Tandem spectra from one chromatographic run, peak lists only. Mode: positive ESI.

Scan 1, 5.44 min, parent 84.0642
53.003|2.36
56.050|100.00
56.965|2.43
67.055|3.41

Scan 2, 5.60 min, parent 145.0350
60.987|10.72
62.930|3.96
75.027|5.02
78.998|16.33
85.029|5.21
93.037|9.55
97.008|32.30
99.004|3.09
104.009|2.16
121.966|4.19
122.019|100.00

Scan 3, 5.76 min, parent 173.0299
56.965|5.81
60.987|6.67
72.938|2.57
78.998|8.01
80.993|8.22
90.904|11.02
97.008|16.66
98.976|5.75
99.004|49.10
104.009|3.95
116.986|3.77
122.020|100.00
131.930|2.32
132.004|18.08
149.940|5.75
150.014|87.70
158.996|2.11

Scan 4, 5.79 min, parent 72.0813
53.039|1.11
55.055|41.28
56.050|1.41
57.058|15.01
72.081|100.00

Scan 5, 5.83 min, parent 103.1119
53.003|16.49
54.006|7.56
56.966|16.44
58.074|7.81
58.962|29.88
60.045|100.00
61.011|67.92
61.040|45.09
62.024|5.63
63.027|4.95
70.004|5.66
71.030|36.96
78.061|6.24
80.035|51.56
82.014|44.63
84.960|12.85
85.085|10.03
86.032|9.53
86.887|6.12
100.025|72.56

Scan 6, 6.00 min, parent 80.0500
50.007|5.37
53.003|49.19
53.998|15.72
67.990|9.23
80.050|100.00

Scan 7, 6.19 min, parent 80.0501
53.003|52.49
53.998|10.35
67.990|7.25
80.050|100.00

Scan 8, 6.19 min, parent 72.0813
53.039|1.38
55.055|45.09
56.050|1.03
57.058|16.83
72.081|100.00

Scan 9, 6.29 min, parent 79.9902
51.453|5.55
52.065|5.24
52.568|4.18
53.003|100.00
53.998|18.16
55.701|5.75
58.969|4.92
58.993|4.31
61.275|4.47
62.959|4.97
67.990|18.66

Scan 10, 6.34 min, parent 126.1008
55.055|2.09
56.965|20.58
68.050|2.15
71.953|3.60
84.056|4.68
84.960|100.00
97.075|5.63
99.063|2.14
99.090|4.81
102.971|17.91
108.045|2.14
109.075|40.72
120.981|5.95
126.101|62.16

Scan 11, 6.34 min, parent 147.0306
55.055|8.72
56.058|12.15
60.987|10.10
61.011|8.59
62.015|5.55
64.928|7.34
65.006|8.58
78.998|11.34
83.069|8.06
87.027|2.81
88.030|4.87
91.055|2.30
97.008|16.77
99.004|2.71
99.064|4.49
102.046|5.85
122.019|3.86
123.964|11.25
124.015|100.00
130.040|2.24
142.026|9.55
147.031|3.82

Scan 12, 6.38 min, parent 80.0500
53.003|38.99
53.998|10.15
54.011|3.21
67.990|3.34
80.050|100.00

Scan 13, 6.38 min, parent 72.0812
53.039|1.33
55.055|46.17
57.058|16.16
72.081|100.00

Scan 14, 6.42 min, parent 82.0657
52.019|2.92
53.003|100.00
53.998|17.10
55.055|4.33
62.024|5.37
62.068|2.45
64.997|3.21
67.990|6.35
70.945|2.44
71.030|32.37
77.907|2.82
82.066|12.16

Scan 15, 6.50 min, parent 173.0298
60.987|8.44
78.998|7.53
80.993|8.36
90.904|9.69
97.008|12.71
99.004|49.41
104.009|4.72
122.019|100.00
131.930|2.40
132.004|17.79
149.940|5.13
150.014|86.38
173.030|2.90

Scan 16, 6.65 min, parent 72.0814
53.039|1.29
55.055|43.38
56.050|0.95
57.058|15.83
72.081|100.00

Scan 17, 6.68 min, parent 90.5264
56.965|100.00
70.013|5.76
79.018|13.75
79.996|3.81

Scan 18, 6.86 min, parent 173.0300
60.987|12.32
78.998|9.39
80.993|12.43
90.904|7.29
97.008|10.43
99.004|47.44
104.009|8.30
122.019|100.00
131.930|2.22
132.004|21.12
149.940|3.62
150.014|89.11

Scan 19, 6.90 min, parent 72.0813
53.039|1.20
55.055|43.87
56.050|1.35
57.058|16.47
72.081|100.00

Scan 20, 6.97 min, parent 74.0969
56.050|11.80
57.034|3.81
57.071|2.89
58.066|1.23
68.906|0.64
74.097|100.00

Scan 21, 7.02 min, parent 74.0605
56.050|25.70
57.034|6.69
57.071|5.45
58.066|1.74
59.074|1.40
60.956|1.25
74.061|100.00

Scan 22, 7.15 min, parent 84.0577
53.003|3.25
56.050|28.91
71.082|2.88
84.056|100.00

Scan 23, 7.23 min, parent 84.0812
53.003|8.91
56.050|100.00
58.044|6.86
84.081|20.86

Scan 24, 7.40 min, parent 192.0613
61.011|2.04
64.928|3.05
68.953|3.60
68.983|19.43
82.014|9.35
86.993|28.05
100.025|42.68
105.004|35.40
105.963|2.50
110.009|11.21
116.967|2.79
117.966|2.16
118.035|11.02
123.014|3.10
123.041|2.26
123.965|5.78
128.019|100.00
146.030|17.66
151.024|2.31
151.035|9.94
169.035|3.66

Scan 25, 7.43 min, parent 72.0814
53.039|1.27
55.055|42.90
56.050|1.10
57.058|16.97
72.081|100.00

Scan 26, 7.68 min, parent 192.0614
56.965|3.52
64.928|3.45
65.039|3.40
68.983|23.14
82.014|16.77
86.993|31.91
100.025|47.24
105.004|32.13
110.009|11.57
117.966|2.13
118.035|9.41
118.042|5.98
123.014|5.53
123.041|2.45
123.964|3.75
128.019|100.00
142.145|2.05
146.030|15.61
149.023|5.33
151.035|7.85
169.035|4.62
175.025|4.70

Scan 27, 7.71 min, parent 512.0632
56.965|3.69
60.909|3.37
63.901|3.39
85.029|4.58
97.029|3.40
98.976|5.19
101.009|11.85
104.980|3.26
116.986|6.02
119.019|14.20
130.065|100.00
134.996|4.98
143.019|10.08
149.030|3.52
149.060|4.00
155.848|3.70
158.996|8.84
161.029|6.57
221.119|3.98
243.915|3.59
316.984|6.63
354.918|4.27
371.676|4.74
416.829|4.75

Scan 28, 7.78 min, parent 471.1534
56.965|39.89
84.960|3.24
98.976|100.00
110.976|9.18
116.986|44.07
128.986|7.83
130.065|3.69
134.997|10.00
142.105|2.54
146.997|4.81
158.997|6.01
177.007|4.36
203.973|4.40
209.253|2.65
216.751|11.92
219.017|5.47
237.028|9.26
263.095|15.08
281.034|7.98
281.106|9.95
299.043|8.31
305.106|27.54
323.116|52.64
329.206|2.88
346.132|4.77
365.126|10.39
425.148|31.81

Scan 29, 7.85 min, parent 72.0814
53.039|1.14
55.055|42.63
56.050|1.31
57.058|17.04
72.081|100.00

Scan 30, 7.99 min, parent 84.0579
56.050|39.65
75.890|2.03
84.056|100.00

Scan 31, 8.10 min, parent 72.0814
55.055|40.87
56.050|0.90
57.058|14.12
72.081|100.00

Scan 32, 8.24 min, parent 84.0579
53.958|1.76
54.891|1.80
56.050|48.16
80.062|1.74
84.056|100.00

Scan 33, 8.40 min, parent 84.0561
53.921|2.32
56.050|46.40
84.056|100.00

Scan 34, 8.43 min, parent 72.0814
53.039|0.91
55.055|39.77
56.050|1.15
57.058|16.10
72.081|100.00

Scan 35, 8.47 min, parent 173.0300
60.987|8.91
78.998|8.02
80.993|10.38
90.904|3.77
97.008|11.08
99.004|45.09
104.009|6.27
122.019|100.00
132.004|18.57
145.035|3.38
149.940|2.10
150.014|85.40
173.030|5.57

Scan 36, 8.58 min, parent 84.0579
56.050|46.19
84.056|100.00

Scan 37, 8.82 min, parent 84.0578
54.049|1.53
54.998|2.01
56.050|46.58
71.969|1.61
84.056|100.00

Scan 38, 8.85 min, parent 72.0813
53.039|0.91
55.055|40.62
56.050|1.21
57.058|15.67
72.081|100.00

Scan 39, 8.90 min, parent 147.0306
60.987|9.04
61.011|2.32
64.928|13.85
78.998|11.04
91.055|4.58
97.008|18.70
99.004|2.50
119.049|2.72
122.019|4.58
123.965|17.44
124.015|100.00
142.026|10.33
147.031|8.70

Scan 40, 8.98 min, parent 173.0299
56.965|3.08
60.987|7.39
78.998|7.12
80.993|7.32
97.008|12.68
99.004|52.98
104.009|4.26
122.019|100.00
132.004|17.55
145.035|4.79
150.014|83.30
173.030|6.92

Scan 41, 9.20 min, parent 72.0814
53.039|1.06
55.055|39.38
56.050|1.27
57.058|16.27
72.081|100.00

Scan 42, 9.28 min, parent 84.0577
56.050|53.41
72.961|2.72
84.056|100.00

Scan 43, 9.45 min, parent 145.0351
60.987|17.50
62.930|15.39
78.998|20.23
80.993|2.08
97.008|23.41
99.004|2.83
104.009|3.27
121.966|16.43
122.019|100.00
145.035|4.34

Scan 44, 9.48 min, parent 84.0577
56.050|47.63
84.056|100.00

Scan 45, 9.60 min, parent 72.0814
53.039|0.98
55.055|47.44
56.050|1.06
57.058|16.52
72.081|100.00

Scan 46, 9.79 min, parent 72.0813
53.039|1.05
55.055|39.75
56.050|1.28
57.058|16.06
72.081|100.00

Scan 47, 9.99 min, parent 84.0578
56.050|56.22
66.007|1.98
66.939|2.01
67.030|2.30
84.056|100.00

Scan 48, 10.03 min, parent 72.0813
53.039|1.11
55.055|42.24
56.050|0.92
57.058|15.03
72.081|100.00

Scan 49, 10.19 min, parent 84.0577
56.050|54.07
68.984|2.06
84.056|100.00

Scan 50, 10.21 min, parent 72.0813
55.055|41.89
56.050|1.41
57.058|15.76
72.081|100.00

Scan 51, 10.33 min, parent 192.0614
56.966|2.01
68.943|2.72
68.953|4.24
68.983|20.32
69.071|22.67
71.991|5.12
82.014|13.32
86.993|32.30
100.025|43.26
105.004|35.69
110.009|9.17
118.035|10.52
123.014|2.53
123.041|2.71
123.965|3.46
128.019|100.00
128.053|23.55
133.068|4.02
146.030|15.86
151.035|13.66

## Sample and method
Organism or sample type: Arabidopsis thaliana
MS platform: Q Exactive
Treatment: wounding
Material: leaves
Genotype: wild type (Col)
Time: 3 h after wounding
Setting: far-red enriched light
Extract: methanol-water (1:1)
Method: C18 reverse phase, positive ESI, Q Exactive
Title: Athaliana WT mutant 0-6h positive mode
